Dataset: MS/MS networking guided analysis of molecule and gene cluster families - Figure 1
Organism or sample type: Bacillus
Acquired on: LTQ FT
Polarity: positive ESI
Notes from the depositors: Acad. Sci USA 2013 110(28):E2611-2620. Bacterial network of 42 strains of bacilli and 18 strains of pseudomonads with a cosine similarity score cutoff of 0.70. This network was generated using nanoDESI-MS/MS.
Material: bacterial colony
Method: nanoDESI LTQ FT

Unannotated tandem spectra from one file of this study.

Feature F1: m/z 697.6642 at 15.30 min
- ++++ (> 70 %): 680.353; 476.374; 681.308
- +++ (30–70 %): 527.285; 477.383; 681.963; 639.031; 682.645; 529.336; 579.223; 569.570
- ++ (10–30 %): 654.482; 528.272; 511.843; 551.469; 423.038; 578.315; 567.255

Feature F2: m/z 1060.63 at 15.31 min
- ++++ (> 70 %): 815.560; 708.543
- +++ (30–70 %): 946.680; 707.516; 814.565
- ++ (10–30 %): 463.360; 987.770; 1041.746; 743.570; 816.524; 595.446; 1031.704; 464.309; 594.325
- + (≤ 10 %): 945.873; 391.313; 947.673; 709.432

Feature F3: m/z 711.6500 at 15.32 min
- ++++ (> 70 %): 692.312; 693.346; 527.311
- +++ (30–70 %): 694.234; 592.118
- ++ (10–30 %): 591.111; 650.294; 596.468; 595.394; 368.258; 673.818; 548.248; 667.051; 543.086; 590.165; 666.045; 644.170; 578.360

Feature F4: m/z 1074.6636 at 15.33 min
- ++++ (> 70 %): 831.550
- +++ (30–70 %): 1057.554; 832.502; 724.474; 1058.649
- ++ (10–30 %): 725.499; 830.527; 962.598; 723.452; 963.666; 759.581; 1003.649; 1047.651; 479.417; 833.549; 961.853
- + (≤ 10 %): 1048.848; 480.432

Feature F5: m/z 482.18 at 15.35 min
- ++++ (> 70 %): 463.337; 312.380
- +++ (30–70 %): 368.392; 354.404; 424.431; 437.317; 438.401; 256.267; 326.374; 464.308; 242.301; 340.381; 328.389; 465.193; 314.368; 370.376; 452.483
- ++ (10–30 %): 244.285

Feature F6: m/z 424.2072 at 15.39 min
- ++++ (> 70 %): 407.301; 250.175
- +++ (30–70 %): 406.269
- ++ (10–30 %): 232.161; 371.221
- + (≤ 10 %): 408.349; 365.241; 390.215; 389.235; 251.224; 176.189; 237.131; 233.252; 348.172; 244.019; 372.371

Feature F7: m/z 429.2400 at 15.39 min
- ++++ (> 70 %): 249.099; 410.308; 411.355
- +++ (30–70 %): 385.262; 368.088; 369.163; 309.099
- ++ (10–30 %): 412.232; 339.184; 361.216; 341.185; 328.239; 308.110; 383.200; 420.064; 248.167; 338.237; 317.256

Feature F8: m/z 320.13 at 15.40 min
- ++++ (> 70 %): 301.175
- +++ (30–70 %): 302.201; 204.188; 261.237; 303.145
- ++ (10–30 %): 229.121; 273.116; 214.052; 275.132; 201.081; 274.114; 259.199; 230.188
- + (≤ 10 %): 251.074; 193.124; 166.143; 192.111; 188.154

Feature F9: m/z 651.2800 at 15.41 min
- ++++ (> 70 %): 632.302
- +++ (30–70 %): 633.248; 634.161; 592.063
- ++ (10–30 %): 535.295; 590.185; 591.065; 519.355; 576.153; 531.141; 606.452; 562.125; 406.164; 521.307; 488.442; 308.287; 615.249; 549.282

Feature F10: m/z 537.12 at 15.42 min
- ++++ (> 70 %): 481.290; 519.234; 518.010
- +++ (30–70 %): 417.099; 477.177; 194.175; 518.626; 424.657; 476.375; 492.478
- ++ (10–30 %): 380.339; 366.453; 468.018; 408.436; 520.270; 354.337; 415.976; 368.372

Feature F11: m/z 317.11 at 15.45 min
- ++++ (> 70 %): 272.126
- +++ (30–70 %): 298.187; 299.201
- ++ (10–30 %): 180.149; 196.159; 280.165; 272.886; 203.178; 228.201; 300.216; 236.263
- + (≤ 10 %): 226.100; 257.184; 201.222; 271.268; 248.088; 227.113; 186.220

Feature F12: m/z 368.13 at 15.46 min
- ++++ (> 70 %): 350.229
- ++ (10–30 %): 349.179; 307.169; 205.200
- + (≤ 10 %): 203.131; 278.267; 204.210; 214.176; 305.198; 252.222; 155.094; 306.265; 283.087

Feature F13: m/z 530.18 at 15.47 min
- ++++ (> 70 %): 367.228; 349.240; 469.237
- +++ (30–70 %): 512.298; 511.330; 366.169; 365.171; 347.311; 348.287
- ++ (10–30 %): 528.630; 409.038; 468.410; 350.207; 510.729; 368.241
- + (≤ 10 %): 474.273; 467.166; 513.335

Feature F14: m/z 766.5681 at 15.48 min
- ++++ (> 70 %): 747.518
- +++ (30–70 %): 748.400; 749.264
- ++ (10–30 %): 756.634; 535.428; 534.436; 734.856; 646.275; 721.521; 705.272; 689.295; 645.300; 707.241; 743.295; 708.138; 755.842; 422.974; 557.664

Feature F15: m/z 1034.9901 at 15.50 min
- ++++ (> 70 %): 1018.158; 968.746; 1018.893; 998.170
- +++ (30–70 %): 1002.251; 596.429; 953.864; 969.673; 832.393; 976.226; 821.077; 962.013; 370.420; 941.571; 685.437; 934.872; 890.247; 1013.851

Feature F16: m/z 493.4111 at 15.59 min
- ++++ (> 70 %): 474.452
- +++ (30–70 %): 475.405
- ++ (10–30 %): 448.375; 434.388; 476.457; 408.490; 380.411; 366.430
- + (≤ 10 %): 282.355; 464.402; 312.298; 449.357; 365.318; 394.394; 336.349; 338.354; 348.235; 450.355

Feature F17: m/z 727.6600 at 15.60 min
- ++++ (> 70 %): 709.361
- +++ (30–70 %): 708.417; 527.284
- ++ (10–30 %): 710.594; 667.108; 607.194; 668.283; 666.205; 683.399; 684.288; 691.178; 608.260; 681.123; 384.017; 682.270; 385.180; 637.043; 547.204

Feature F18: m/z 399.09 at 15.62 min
- ++++ (> 70 %): 381.267; 380.278
- +++ (30–70 %): 219.129
- ++ (10–30 %): 382.192; 250.234; 287.296; 309.281; 354.289; 363.287; 218.076; 355.185; 353.218; 298.166; 140.083; 336.409; 362.397; 352.233; 331.226

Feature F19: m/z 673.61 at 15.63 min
- ++++ (> 70 %): 654.753
- +++ (30–70 %): 655.712; 656.344
- ++ (10–30 %): 629.047; 510.364; 613.247; 657.064; 347.284; 614.093; 611.111; 541.216; 451.324; 615.114; 626.575; 627.701; 612.172; 574.492; 605.016

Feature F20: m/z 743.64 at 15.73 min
- ++++ (> 70 %): 724.716; 725.630
- ++ (10–30 %): 726.690; 697.484; 696.445; 698.568; 699.594
- + (≤ 10 %): 683.776; 724.062; 682.741; 707.294; 684.687; 733.152; 543.544; 706.420; 625.520; 527.524; 685.688

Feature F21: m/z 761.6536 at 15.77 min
- ++++ (> 70 %): 740.821
- +++ (30–70 %): 741.763
- ++ (10–30 %): 712.779; 715.752; 714.678; 740.201; 699.182; 677.426; 587.330; 698.280; 690.997; 700.312; 723.371; 722.519; 669.021; 701.163; 685.650; 742.769

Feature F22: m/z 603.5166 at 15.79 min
- ++++ (> 70 %): 584.575
- +++ (30–70 %): 585.550
- ++ (10–30 %): 586.520; 556.578; 557.395
- + (≤ 10 %): 566.746; 555.615; 542.388; 558.714; 544.996; 486.372; 544.369; 474.276; 528.553; 573.420; 543.381; 374.426; 489.537

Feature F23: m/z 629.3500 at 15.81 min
- ++++ (> 70 %): 610.496; 611.507
- ++ (10–30 %): 612.349; 570.193; 569.150; 582.039; 571.177; 585.204; 568.152; 592.164; 527.538; 593.128; 584.342; 509.265; 467.368
- + (≤ 10 %): 559.992; 543.157; 544.188

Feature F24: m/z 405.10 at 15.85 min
- ++++ (> 70 %): 387.330; 386.293
- +++ (30–70 %): 388.321; 225.029
- ++ (10–30 %): 359.276; 361.277; 347.234; 292.229; 369.406; 358.294; 345.358; 360.386; 315.082
- + (≤ 10 %): 226.153; 224.148; 264.277; 290.301; 370.362

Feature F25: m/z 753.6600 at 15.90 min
- ++++ (> 70 %): 735.514; 734.578
- +++ (30–70 %): 736.696
- ++ (10–30 %): 399.489; 706.836; 413.355; 695.715; 708.850; 510.474; 744.332; 354.384; 707.548; 338.410; 511.700; 468.912; 544.662; 594.157
- + (≤ 10 %): 565.024

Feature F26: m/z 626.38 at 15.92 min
- ++++ (> 70 %): 607.478; 608.549
- +++ (30–70 %): 609.471
- ++ (10–30 %): 581.499; 591.424; 565.504; 580.561; 589.522; 579.474; 583.592; 449.212; 480.494; 437.509
- + (≤ 10 %): 571.692; 597.507; 367.393; 493.487; 590.430

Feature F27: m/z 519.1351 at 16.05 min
- ++++ (> 70 %): 281.115
- +++ (30–70 %): 503.147; 501.388
- ++ (10–30 %): 500.345; 502.433
- + (≤ 10 %): 299.017; 415.176; 475.466; 474.519; 473.403; 472.434; 457.413; 461.535; 221.108; 459.419; 341.061; 476.428; 458.385

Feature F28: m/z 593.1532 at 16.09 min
- ++++ (> 70 %): 355.194
- +++ (30–70 %): 575.397; 576.493
- ++ (10–30 %): 574.495; 371.156; 549.547; 524.526; 525.446
- + (≤ 10 %): 548.525; 267.205; 546.355; 281.115; 522.762; 545.699; 448.339; 553.110; 557.537; 340.995

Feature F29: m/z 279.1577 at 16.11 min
- ++++ (> 70 %): 204.123
- +++ (30–70 %): 205.005; 231.928
- ++ (10–30 %): 203.060; 231.069; 261.172; 149.105; 260.307; 236.294
- + (≤ 10 %): 201.115; 262.275; 251.301; 157.194; 221.178; 223.260; 179.137; 233.234; 195.180

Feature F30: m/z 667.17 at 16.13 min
- ++++ (> 70 %): 649.489; 648.462
- +++ (30–70 %): 647.443; 650.497; 621.469; 622.520; 599.281
- ++ (10–30 %): 623.511; 598.325; 583.052; 620.418; 593.671; 619.532; 665.621; 637.522; 624.578; 605.511
- + (≤ 10 %): 591.695

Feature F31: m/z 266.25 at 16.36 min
- ++++ (> 70 %): 249.169; 251.146
- +++ (30–70 %): 247.215
- ++ (10–30 %): 209.104; 207.115; 221.248; 237.176; 248.229; 235.187; 219.145; 231.188; 223.151; 229.225
- + (≤ 10 %): 181.203; 179.156; 139.155; 149.053; 167.077

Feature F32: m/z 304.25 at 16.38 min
- ++++ (> 70 %): 287.197
- +++ (30–70 %): 286.187; 285.245
- ++ (10–30 %): 261.224; 259.310; 245.229; 260.273; 275.228; 296.045; 288.284; 243.162; 233.088
- + (≤ 10 %): 257.181; 247.255; 276.295; 177.215; 183.159; 281.045

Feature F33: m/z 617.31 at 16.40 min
- ++++ (> 70 %): 598.347; 599.409
- ++ (10–30 %): 572.165; 573.193; 600.234; 570.133; 555.463; 558.354; 526.122
- + (≤ 10 %): 556.189; 586.440; 574.132; 517.585; 529.131; 365.191; 419.153; 554.086; 581.241

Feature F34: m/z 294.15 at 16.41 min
- ++++ (> 70 %): 275.154
- +++ (30–70 %): 276.162; 249.145; 277.254; 247.090
- ++ (10–30 %): 235.209; 248.171; 140.175; 222.174; 250.124; 263.026; 233.132; 203.019; 193.030; 251.169; 234.161; 221.213
- + (≤ 10 %): 257.104

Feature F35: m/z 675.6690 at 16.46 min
- ++++ (> 70 %): 656.699
- +++ (30–70 %): 657.814
- ++ (10–30 %): 658.908; 615.107; 630.740
- + (≤ 10 %): 606.975; 590.893; 614.233; 628.810; 616.147; 608.871; 588.906; 631.912; 540.119; 561.465; 587.347; 639.098; 601.653

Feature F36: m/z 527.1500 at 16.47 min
- ++++ (> 70 %): 365.185; 347.253
- +++ (30–70 %): 467.220; 509.393; 508.527
- ++ (10–30 %): 507.515; 525.604; 366.151; 468.226
- + (≤ 10 %): 510.395; 348.215; 305.126; 203.208; 407.246; 185.170; 491.479; 428.428; 481.408

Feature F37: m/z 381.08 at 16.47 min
- ++++ (> 70 %): 201.106; 363.223; 362.262
- +++ (30–70 %): 364.244; 336.267
- ++ (10–30 %): 243.964; 290.095; 319.834; 312.043; 333.975; 335.149; 321.198; 260.117; 371.285; 345.336; 313.051; 338.258; 344.145

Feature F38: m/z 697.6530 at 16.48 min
- ++++ (> 70 %): 678.775
- +++ (30–70 %): 527.337; 679.903
- ++ (10–30 %): 637.165; 680.800; 628.983; 677.950; 612.838; 650.903; 652.886; 636.173; 650.137
- + (≤ 10 %): 629.997; 638.941; 668.161; 640.117; 651.987; 492.994

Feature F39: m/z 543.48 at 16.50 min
- ++++ (> 70 %): 525.456
- +++ (30–70 %): 524.467; 526.576; 201.070
- ++ (10–30 %): 497.586; 363.330; 365.165; 483.162; 506.586
- + (≤ 10 %): 498.434; 444.285; 484.219; 499.400; 453.338; 362.301; 475.108; 507.437; 500.434

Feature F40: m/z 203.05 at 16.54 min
- ++++ (> 70 %): 142.042
- +++ (30–70 %): 185.053; 135.085
- ++ (10–30 %): 157.144; 158.087; 173.807; 192.189; 83.099; 181.902
- + (≤ 10 %): 158.969; 186.166; 82.109; 112.100; 161.074; 134.136; 194.099; 167.129; 160.076

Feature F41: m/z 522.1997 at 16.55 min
- ++++ (> 70 %): 504.460; 365.246; 503.485
- +++ (30–70 %): 180.182; 520.580; 505.287; 502.775; 461.162
- ++ (10–30 %): 431.337; 401.097; 443.387; 475.057; 341.132; 366.258; 462.150; 485.241; 512.344; 283.167

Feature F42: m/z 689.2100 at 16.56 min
- ++++ (> 70 %): 509.286; 527.240
- +++ (30–70 %): 629.289; 347.144
- ++ (10–30 %): 365.142; 671.362; 510.294; 528.300; 630.255; 670.522; 569.088
- + (≤ 10 %): 467.236; 672.275; 669.506; 348.269; 598.985; 366.276; 305.191

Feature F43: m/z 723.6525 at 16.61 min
- ++++ (> 70 %): 704.463; 705.359
- +++ (30–70 %): 713.692; 706.099; 662.037; 591.039; 662.904; 542.363; 678.574
- ++ (10–30 %): 664.922; 603.124; 602.145; 566.271; 527.242; 575.067; 633.132; 664.031; 694.259

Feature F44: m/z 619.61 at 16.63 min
- ++++ (> 70 %): 601.339; 600.382
- +++ (30–70 %): 602.173; 528.326; 529.165; 559.204; 439.115
- ++ (10–30 %): 499.256; 282.289; 482.964; 609.465; 583.194; 498.282; 560.415; 447.423; 423.234; 574.257; 438.129

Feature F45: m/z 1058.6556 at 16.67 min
- ++++ (> 70 %): 814.557; 707.477
- +++ (30–70 %): 945.638; 463.361; 815.514
- ++ (10–30 %): 594.418; 708.544; 742.637; 986.668; 946.675; 1040.703; 391.373; 1030.697; 987.744
- + (≤ 10 %): 481.379; 832.604; 743.656; 464.375

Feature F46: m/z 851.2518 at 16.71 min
- ++++ (> 70 %): 689.276; 791.294; 671.283
- +++ (30–70 %): 509.184; 527.268
- ++ (10–30 %): 690.283; 792.274; 833.171; 672.301; 347.206
- + (≤ 10 %): 510.237; 629.250; 731.332; 831.889; 365.134; 467.194; 528.319; 834.339

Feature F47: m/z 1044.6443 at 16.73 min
- ++++ (> 70 %): 800.534; 707.529
- +++ (30–70 %): 463.392; 931.665; 801.552; 594.500
- ++ (10–30 %): 972.697; 708.606; 814.520; 932.608; 728.559; 391.354; 693.501; 1026.710; 945.661; 481.508; 1016.702; 973.747

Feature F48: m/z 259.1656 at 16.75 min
- ++++ (> 70 %): 241.035
- +++ (30–70 %): 250.102; 213.032; 250.887; 242.038; 240.067
- ++ (10–30 %): 253.183; 200.167; 129.048; 249.150; 223.192; 214.217; 222.159; 169.137
- + (≤ 10 %): 252.197; 201.235; 215.121; 253.828

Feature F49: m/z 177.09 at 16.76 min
- ++++ (> 70 %): 149.054
- +++ (30–70 %): 158.959
- ++ (10–30 %): 121.140
- + (≤ 10 %): 135.099

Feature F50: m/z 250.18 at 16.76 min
- ++++ (> 70 %): 231.057; 232.102
- +++ (30–70 %): 189.068; 207.052; 233.158; 191.162
- ++ (10–30 %): 204.035; 211.915; 199.946; 203.079; 205.959; 205.040; 214.165; 190.225; 209.174; 226.879; 208.159
- + (≤ 10 %): 177.200

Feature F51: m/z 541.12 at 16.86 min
- ++++ (> 70 %): 522.045; 522.965
- +++ (30–70 %): 523.634; 531.676; 530.851; 495.299; 528.339
- ++ (10–30 %): 532.624; 504.292; 533.665; 524.439; 435.138; 505.020; 530.155; 498.537; 527.357; 520.200; 494.209

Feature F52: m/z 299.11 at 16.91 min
- ++++ (> 70 %): 271.089; 211.153
- +++ (30–70 %): 281.068; 281.880
- ++ (10–30 %): 225.243; 292.290; 291.337; 289.211; 280.060; 293.202; 129.152; 287.319; 226.148; 268.099
- + (≤ 10 %): 257.156; 272.119; 253.088; 252.008

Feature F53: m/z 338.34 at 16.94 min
- ++++ (> 70 %): 321.261; 319.183
- +++ (30–70 %): 320.190; 272.076; 303.267; 329.244
- ++ (10–30 %): 293.282; 329.922; 256.716; 277.220; 294.256; 292.161; 175.199; 315.116; 272.828; 302.143; 249.297; 331.827

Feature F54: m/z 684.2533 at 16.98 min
- ++++ (> 70 %): 577.551; 666.365; 665.324
- +++ (30–70 %): 537.172; 504.251; 667.416; 527.246
- ++ (10–30 %): 528.332; 456.355; 569.265; 476.790; 536.359; 341.197; 566.382; 641.011; 505.048; 664.660; 621.541

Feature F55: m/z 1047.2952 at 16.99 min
- ++++ (> 70 %): 543.310; 1029.320
- +++ (30–70 %): 802.547; 1028.328; 801.568; 723.500; 816.159; 1022.810; 803.664
- ++ (10–30 %): 933.558; 932.686; 1003.501; 1010.528; 709.315; 708.498; 1002.356; 707.576; 975.013

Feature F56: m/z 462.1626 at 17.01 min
- ++++ (> 70 %): 445.212
- ++ (10–30 %): 444.432; 446.241; 443.331; 344.237
- + (≤ 10 %): 315.317; 345.324; 305.314; 346.169; 323.171; 314.268; 156.111; 179.100; 427.371; 237.796; 287.180; 401.297; 240.083

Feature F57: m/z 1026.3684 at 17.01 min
- ++++ (> 70 %): 1007.306
- +++ (30–70 %): 1008.404; 1006.412
- ++ (10–30 %): 989.350; 897.564; 1009.586; 896.718; 908.098; 995.358; 982.456; 909.849; 894.643; 819.065; 980.454; 758.984; 521.267; 796.605; 856.275

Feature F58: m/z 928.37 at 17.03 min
- ++++ (> 70 %): 910.350; 909.419
- +++ (30–70 %): 908.634; 911.307; 424.277; 585.044; 808.189; 807.232; 779.797; 423.129; 781.129
- ++ (10–30 %): 813.494; 868.014; 421.181; 866.996; 851.237; 854.538; 795.456

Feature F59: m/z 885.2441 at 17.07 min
- ++++ (> 70 %): 866.455; 865.602
- +++ (30–70 %): 867.420; 768.629
- ++ (10–30 %): 840.420; 868.516; 737.300; 755.291; 642.534; 823.664; 722.332; 798.380; 662.276; 794.446; 756.554; 811.003; 632.177; 795.569

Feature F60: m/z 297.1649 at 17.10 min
- ++++ (> 70 %): 252.237; 278.223; 250.233; 279.195
- +++ (30–70 %): 251.213; 225.205; 266.202
- ++ (10–30 %): 260.160; 253.217; 237.237; 268.224; 288.234; 280.107; 136.161; 254.053; 261.250; 255.141; 274.001
